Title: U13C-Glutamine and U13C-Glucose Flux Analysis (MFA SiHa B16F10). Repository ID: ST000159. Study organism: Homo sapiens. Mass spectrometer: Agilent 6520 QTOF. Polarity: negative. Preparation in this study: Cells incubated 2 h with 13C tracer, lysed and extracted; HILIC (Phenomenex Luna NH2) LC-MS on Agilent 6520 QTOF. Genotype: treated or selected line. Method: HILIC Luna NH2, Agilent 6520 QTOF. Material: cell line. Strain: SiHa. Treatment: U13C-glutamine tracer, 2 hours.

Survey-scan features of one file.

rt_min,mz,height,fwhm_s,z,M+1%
3.39,221.013,1.7e3,90,-,-
3.39,471.085,1.3e3,20,-,-
3.39,524.296,1.2e3,5,-,-
3.39,373.137,1.0e3,15,-,-
3.39,353.131,9.4e2,7,-,-
3.41,243.067,1.9e3,15,-,-
3.41,237.117,1.4e3,9,-,-
3.43,223.101,2.0e3,13,-,-
3.43,277.072,1.6e3,15,-,-
3.44,328.116,2.8e3,52,-,-
3.44,554.159,2.3e3,90,-,-
3.44,326.032,1.2e3,15,-,-
3.44,286.101,9.5e2,66,-,-
3.46,765.556,9.9e2,5,-,-
3.48,880.021,1.7e3,98,-,-
3.48,279.090,1.1e3,15,-,-
3.49,166.051,1.2e3,15,-,-
3.49,299.140,9.9e2,9,-,-
3.49,862.562,9.7e2,16,-,-
3.51,688.543,1.7e3,23,-,-
3.51,208.072,1.7e3,19,-,-
3.51,153.018,1.2e3,18,-,-
3.51,215.164,1.0e3,16,-,-
3.51,313.232,9.9e2,12,-,-
3.53,284.039,2.4e3,61,-,-
3.53,277.076,2.0e3,11,-,-
3.53,298.072,1.7e3,19,-,-
3.54,737.532,2.5e3,9,-,-
3.54,746.507,1.3e3,24,-,-
3.54,642.485,1.0e3,24,-,-
3.54,326.034,9.9e2,20,-,-
3.56,774.565,3.2e3,26,-,-
3.56,508.298,3.0e3,23,-,-
3.56,338.114,1.5e3,51,-,-
3.56,765.564,1.4e3,19,-,-
3.56,719.485,1.3e3,22,1,69
3.56,329.124,9.9e2,9,-,-
3.56,1022.660,9.7e2,28,-,-
3.58,748.559,2.5e3,27,-,-
3.58,333.277,1.3e3,19,-,-
3.58,638.451,1.1e3,23,-,-
3.59,61.989,1.7e3,29,-,-
3.59,195.072,1.5e3,13,-,-
3.59,465.156,1.2e3,11,-,-
3.59,210.081,1.2e3,12,-,-
3.59,340.117,1.1e3,41,-,-
3.59,389.310,1.1e3,6,-,-
3.59,356.177,9.9e2,11,-,-
3.61,745.504,2.1e3,22,-,-
3.61,289.060,1.8e3,59,-,-
3.63,307.263,3.0e3,22,-,-
3.63,496.277,2.1e3,28,-,-
3.63,240.074,1.6e3,7,-,-
3.63,317.118,9.8e2,14,-,-
3.64,207.136,2.4e3,19,-,-
3.64,737.527,2.0e3,16,1,55
3.64,511.325,1.2e3,15,-,-
3.64,272.103,1.2e3,20,-,-
3.64,558.176,1.0e3,7,-,-
3.64,487.321,9.4e2,17,-,-
3.66,359.126,1.9e3,7,-,-
3.66,373.164,1.8e3,4,-,-
3.66,860.612,1.7e3,39,1,45
3.66,195.067,1.7e3,24,-,-
3.68,483.296,2.4e3,23,-,-
3.68,334.146,1.5e3,21,-,-
3.68,201.025,1.4e3,21,-,-
3.68,765.553,1.2e3,18,-,-
3.68,479.319,9.6e2,11,-,-
3.69,218.038,1.5e3,29,-,-
3.69,295.264,1.2e3,14,-,-
3.69,299.256,1.2e3,8,-,-
3.69,433.286,9.4e2,4,-,-
3.71,481.285,1.6e3,6,-,-
3.71,485.312,1.3e3,21,-,-
3.71,243.072,1.1e3,9,-,-
3.71,493.323,1.1e3,5,-,-
3.71,358.236,1.1e3,24,-,-
3.73,328.122,3.0e3,15,-,-
3.73,401.128,2.4e3,62,-,-
3.73,311.291,2.2e3,28,-,-
3.73,230.996,2.1e3,19,-,-
3.73,341.122,1.7e3,41,-,-
3.73,365.260,1.1e3,15,-,-
3.74,280.236,2.1e3,23,-,-
3.74,790.537,1.7e3,36,1,48
3.74,249.074,1.5e3,11,-,-
3.74,306.252,1.3e3,18,-,-
3.76,304.236,2.6e3,22,-,-
3.76,495.344,2.5e3,22,1,46
3.76,859.612,2.1e3,26,-,-
3.78,380.253,1.6e3,23,-,-
3.78,277.216,1.2e3,24,-,-
3.78,215.162,9.4e2,7,-,-
3.79,789.550,2.4e3,31,-,-
3.79,270.251,1.7e3,13,-,-
3.81,258.241,1.4e3,20,-,-
3.81,225.086,9.7e2,20,-,-
3.83,251.201,1.6e3,13,-,-
3.83,284.164,9.7e2,17,-,-
3.84,477.306,2.3e3,33,1,39
3.84,241.075,1.5e3,25,-,-
3.84,334.143,1.4e3,17,-,-
3.84,343.162,1.3e3,20,-,-
3.84,459.294,1.3e3,26,-,-
3.84,399.220,9.4e2,7,-,-
3.86,337.234,1.2e3,17,-,-
3.86,408.308,1.1e3,10,-,-
3.86,213.089,9.6e2,37,-,-
3.88,800.543,1.7e3,38,1,62
3.88,121.034,1.4e3,21,-,-
3.88,686.475,1.3e3,22,-,-
3.88,189.003,1.2e3,16,-,-
3.89,449.290,1.8e3,8,-,-
3.89,481.303,1.6e3,7,-,-
3.89,226.019,1.5e3,11,-,-
3.89,309.101,1.4e3,55,-,-
3.89,351.127,1.3e3,20,-,-
3.89,374.170,1.1e3,11,-,-
3.89,407.161,1.1e3,10,-,-
3.91,737.510,1.2e3,10,1,49
3.91,479.312,1.1e3,17,-,-
3.91,845.602,1.1e3,26,1,67
3.92,255.135,2.1e3,7,-,-
3.92,143.103,1.2e3,47,-,-
3.92,318.111,1.1e3,6,-,-
3.92,259.249,1.0e3,28,-,-
3.92,119.135,9.6e2,73,-,-
3.94,307.085,1.6e3,68,-,-
3.94,687.528,1.1e3,11,-,-
3.96,433.281,2.3e3,23,-,-
3.96,183.078,2.0e3,31,-,-
3.96,240.076,1.7e3,19,-,-
3.96,162.049,1.7e3,68,-,-
3.96,438.311,1.0e3,25,-,-
3.96,472.194,9.6e2,9,-,-
3.98,555.271,2.3e3,34,1,43
3.98,152.038,1.4e3,8,-,-
3.98,218.042,1.3e3,12,-,-
3.98,451.285,1.0e3,10,-,-
3.98,302.101,1.0e3,33,-,-
3.99,838.560,3.1e3,33,-,-
3.99,736.495,2.5e3,27,-,-
3.99,750.527,9.5e2,57,-,-
4.01,277.074,1.8e3,31,-,-
4.01,401.134,1.6e3,7,-,-
4.01,251.200,1.4e3,13,-,-
4.01,170.079,1.2e3,56,-,-
4.02,243.069,1.4e3,22,-,-
4.02,414.142,1.3e3,38,-,-
4.02,225.186,1.3e3,29,-,-
4.02,290.046,1.3e3,18,-,-
4.02,523.238,1.3e3,12,-,-
4.02,694.480,1.0e3,18,-,-
4.02,438.197,1.0e3,7,-,-
4.04,509.290,1.8e3,20,-,-
4.04,205.052,1.4e3,72,-,-
4.04,840.551,1.3e3,17,-,-
4.04,698.555,1.1e3,28,-,-
4.04,389.307,1.1e3,25,-,-
4.04,203.002,9.3e2,22,-,-
4.06,449.277,2.6e3,30,1,36
4.07,183.076,2.3e3,57,-,-
4.07,334.147,1.4e3,16,-,-
4.09,284.038,2.1e3,59,-,-
4.09,249.077,2.0e3,16,-,-
4.09,87.010,2.0e3,63,-,-
4.09,465.166,1.7e3,10,-,-
4.09,277.132,1.1e3,19,-,-
4.09,270.151,9.7e2,14,-,-
4.11,304.052,2.2e3,65,-,-
4.11,421.233,1.6e3,13,-,-
4.11,290.043,1.4e3,12,-,-
4.11,895.613,1.2e3,19,-,-
4.11,57.036,1.1e3,68,-,-
4.12,839.563,1.8e3,34,-,-
4.12,850.560,1.4e3,31,-,-
4.12,865.576,1.3e3,42,-,-
4.12,277.138,1.1e3,8,-,-
4.12,389.303,9.6e2,17,-,-
4.14,763.544,2.6e3,15,-,-
4.14,907.534,2.2e3,22,-,-
4.14,355.048,1.7e3,24,-,-
4.14,814.555,1.6e3,38,-,-
4.14,855.503,1.5e3,24,-,-
4.16,89.111,1.4e3,67,-,-
4.16,363.025,1.1e3,8,-,-
4.16,275.105,9.9e2,53,-,-
4.17,549.179,2.8e3,111,-,-
4.17,317.121,1.1e3,28,-,-
4.19,120.038,2.9e3,88,-,-
4.19,270.216,2.3e3,23,-,-
4.19,331.268,1.7e3,37,-,-
4.19,343.170,1.4e3,4,-,-
4.19,908.539,1.3e3,23,-,-
4.21,249.075,2.2e3,9,-,-
4.21,392.290,1.3e3,47,-,-
4.21,407.263,1.2e3,23,-,-
4.21,447.133,9.7e2,9,-,-
4.22,299.146,2.6e3,57,-,-
4.22,213.188,1.7e3,7,-,-
4.22,558.181,1.6e3,53,-,-
4.22,218.039,1.6e3,29,-,-
4.22,334.143,1.3e3,37,-,-
4.22,225.080,9.8e2,5,-,-
4.22,472.202,9.7e2,53,-,-
4.24,125.024,2.2e3,99,-,-
4.24,121.036,1.1e3,24,-,-
4.26,299.258,3.2e3,35,-,-
4.26,277.018,2.7e3,25,-,-
4.26,213.185,2.2e3,27,-,-
4.26,870.550,9.5e2,24,-,-
4.26,286.109,9.4e2,16,-,-
4.27,556.170,2.4e3,121,-,-
4.27,831.504,1.5e3,20,-,-
4.27,363.019,1.2e3,26,-,-
4.27,177.042,1.2e3,19,-,-
4.27,152.043,1.2e3,20,-,-
4.27,188.988,1.1e3,13,-,-
4.29,95.014,3.1e3,113,-,-
4.29,270.153,1.3e3,23,-,-
4.29,298.990,1.2e3,41,-,-
4.29,479.318,1.1e3,24,-,-
4.29,897.558,9.5e2,12,1,58
4.31,424.202,2.7e3,29,1,33
4.31,136.017,2.7e3,19,-,-
4.31,623.414,2.5e3,25,1,39
4.31,482.293,1.7e3,35,-,-
4.31,388.188,1.4e3,21,-,-
4.31,317.119,1.4e3,14,-,-
4.31,97.030,1.0e3,35,-,-
4.32,163.060,1.5e3,64,-,-
4.32,871.540,1.5e3,19,1,75
4.32,421.225,1.5e3,19,-,-
4.32,869.547,1.4e3,22,-,-
4.32,537.205,1.2e3,28,-,-
4.34,871.551,1.6e3,15,-,-
4.36,559.187,1.6e3,38,-,-
4.36,427.127,1.2e3,40,-,-
4.36,119.135,1.1e3,56,-,-
4.36,187.039,1.0e3,19,-,-
4.37,357.136,2.4e3,37,-,-
4.37,776.549,2.0e3,43,-,-
4.39,358.132,3.2e3,40,-,-
4.39,114.029,2.5e3,53,-,-
4.39,249.072,2.3e3,10,-,-
4.39,722.507,1.8e3,23,-,-
4.39,452.105,1.3e3,27,-,-
4.39,805.491,1.3e3,23,-,-
4.39,401.186,1.3e3,21,-,-
4.39,150.933,1.0e3,62,-,-
4.39,483.295,9.5e2,22,-,-
4.41,374.176,1.3e3,14,-,-
4.41,144.039,1.1e3,42,-,-
4.41,415.147,9.3e2,10,-,-
4.42,821.523,1.2e3,21,-,-
4.42,413.127,9.8e2,39,-,-
4.42,329.128,9.7e2,12,-,-
4.42,221.132,9.6e2,21,-,-
4.44,285.042,3.1e3,18,1,20
4.44,244.137,1.8e3,32,-,-
4.44,205.052,1.7e3,27,-,-
4.44,247.061,1.7e3,89,-,-
4.46,215.164,1.3e3,87,-,-
4.46,809.511,1.3e3,34,-,-
4.47,789.528,1.9e3,22,-,-
4.47,243.071,1.5e3,32,-,-
4.47,289.057,1.4e3,9,-,-
4.51,554.163,1.7e3,35,-,-
4.51,277.068,9.5e2,8,-,-
4.51,60.018,9.3e2,75,-,-
4.52,536.182,2.4e3,41,-,-
4.54,218.035,1.2e3,15,-,-
4.54,225.086,9.9e2,12,-,-
4.54,280.979,9.9e2,27,-,-
4.56,413.131,1.2e3,14,-,-
4.56,471.079,1.0e3,53,-,-
4.57,307.082,1.2e3,11,-,-
4.59,775.549,2.3e3,28,-,-
4.59,283.173,2.2e3,5,-,-
4.61,185.154,2.1e3,36,-,-
4.61,295.136,1.5e3,17,-,-
4.61,304.054,1.2e3,6,-,-
4.61,205.055,9.8e2,16,-,-
4.61,838.545,9.6e2,36,-,-
4.62,290.041,1.5e3,22,-,-
4.62,873.563,1.5e3,18,1,44
4.62,331.264,1.3e3,6,-,-
4.64,271.227,2.9e3,46,-,-
4.64,272.104,1.4e3,80,-,-
4.64,121.035,1.0e3,18,-,-
4.66,210.075,2.6e3,68,-,-
4.66,208.073,1.5e3,7,-,-
4.66,433.184,1.3e3,20,1,40
4.69,317.137,2.7e3,8,-,-
4.69,289.061,1.8e3,12,-,-
4.69,386.818,1.4e3,55,-,-
4.69,347.145,1.1e3,8,-,-
4.69,390.812,9.6e2,41,-,-
4.71,389.308,1.5e3,47,-,-
4.71,343.162,1.3e3,21,-,-
4.72,319.122,1.1e3,10,-,-
4.74,302.102,1.2e3,38,-,-
4.76,258.076,1.9e3,38,-,-
4.76,232.059,1.2e3,6,-,-
4.77,317.131,2.6e3,10,-,-
4.77,138.020,2.3e3,27,-,-
4.77,422.186,1.0e3,11,-,-
4.79,802.559,1.3e3,54,1,54
4.79,358.132,1.1e3,7,-,-
4.81,738.506,1.7e3,39,-,-
4.81,330.112,1.5e3,9,-,-
4.81,138.050,9.6e2,12,-,-
4.82,374.177,1.6e3,27,-,-
4.82,388.814,1.3e3,53,-,-
4.82,327.232,1.2e3,19,-,-
4.82,691.976,1.1e3,116,-,-
4.82,286.104,1.0e3,28,-,-
4.82,291.100,1.0e3,14,-,-
4.82,874.619,9.6e2,12,-,-
4.82,914.583,9.6e2,26,-,-
4.82,303.226,9.6e2,15,-,-
4.82,121.033,9.5e2,13,-,-
4.84,185.028,1.7e3,31,-,-
4.84,304.134,1.5e3,39,-,-
4.84,479.175,1.4e3,49,-,-
4.84,275.106,1.2e3,27,-,-
4.84,388.171,1.0e3,18,-,-
4.86,407.156,1.9e3,27,-,-
4.86,385.151,1.1e3,5,-,-
4.86,819.557,9.4e2,10,-,-
4.87,158.126,2.5e3,43,-,-
4.87,182.065,1.3e3,10,-,-
4.87,601.233,1.1e3,48,-,-
4.87,290.048,1.0e3,9,-,-
4.89,311.147,2.4e3,15,-,-
4.89,254.128,1.7e3,6,-,-
4.91,212.079,1.9e3,10,-,-
4.91,283.189,1.4e3,15,-,-
4.91,347.142,1.1e3,8,-,-
4.92,791.561,3.2e3,48,-,-
4.92,93.035,2.2e3,38,-,-
4.94,156.063,1.4e3,45,-,-
4.94,874.635,1.3e3,23,-,-
4.94,848.616,1.3e3,27,-,-
4.94,283.185,1.3e3,12,-,-
4.94,850.564,1.1e3,30,-,-
4.94,377.076,9.7e2,8,-,-
4.96,792.545,3.2e3,37,-,-
4.96,317.125,2.5e3,7,-,-
4.96,208.072,2.0e3,31,-,-
4.96,218.038,1.1e3,11,-,-
4.96,461.184,1.0e3,7,-,-
4.97,714.507,3.2e3,38,-,-
4.97,983.008,1.9e3,11,-,-
4.97,841.577,1.3e3,31,-,-
4.97,842.567,1.3e3,26,-,-
4.99,913.579,1.5e3,49,-,-
4.99,319.109,1.5e3,30,-,-
4.99,849.564,1.4e3,25,-,-
4.99,466.166,1.1e3,7,-,-
5.01,227.999,1.1e3,13,-,-
5.01,875.587,9.8e2,21,-,-
5.02,847.615,2.3e3,35,-,-
5.02,840.574,2.0e3,39,-,-
5.02,895.617,1.4e3,32,1,53
5.04,873.630,2.1e3,25,-,-
5.04,212.076,1.6e3,6,-,-
5.04,715.510,1.5e3,35,1,67
5.04,688.491,1.1e3,40,-,-
5.04,325.181,1.0e3,17,-,-
5.04,923.643,1.0e3,36,-,-
5.06,298.140,1.8e3,7,-,-
5.06,287.103,1.6e3,43,-,-
5.06,391.152,1.2e3,17,-,-
5.06,203.001,1.1e3,21,-,-
5.06,232.061,1.1e3,21,-,-
5.06,173.117,9.8e2,37,-,-
5.07,483.171,1.8e3,36,1,31
5.07,234.046,1.3e3,22,-,-
5.07,173.079,1.2e3,14,-,-
5.09,334.146,1.2e3,6,-,-
5.09,934.629,1.0e3,31,-,-
5.11,150.044,2.0e3,35,-,-
5.11,727.992,1.1e3,80,-,-
5.11,635.207,9.5e2,16,-,-
5.12,143.107,2.9e3,57,-,-
5.12,465.159,1.8e3,9,-,-
5.12,287.106,1.4e3,6,-,-
5.12,182.070,1.3e3,27,-,-
5.12,436.166,1.2e3,9,-,-
5.12,260.062,1.0e3,26,-,-
5.12,400.122,1.0e3,21,-,-
5.14,866.588,2.6e3,36,1,59
5.14,356.130,2.5e3,39,-,-
5.14,441.133,2.3e3,38,-,-
5.14,385.156,1.8e3,37,-,-
5.14,326.032,1.3e3,11,-,-
5.14,243.079,1.2e3,13,-,-
5.14,360.016,1.1e3,55,-,-
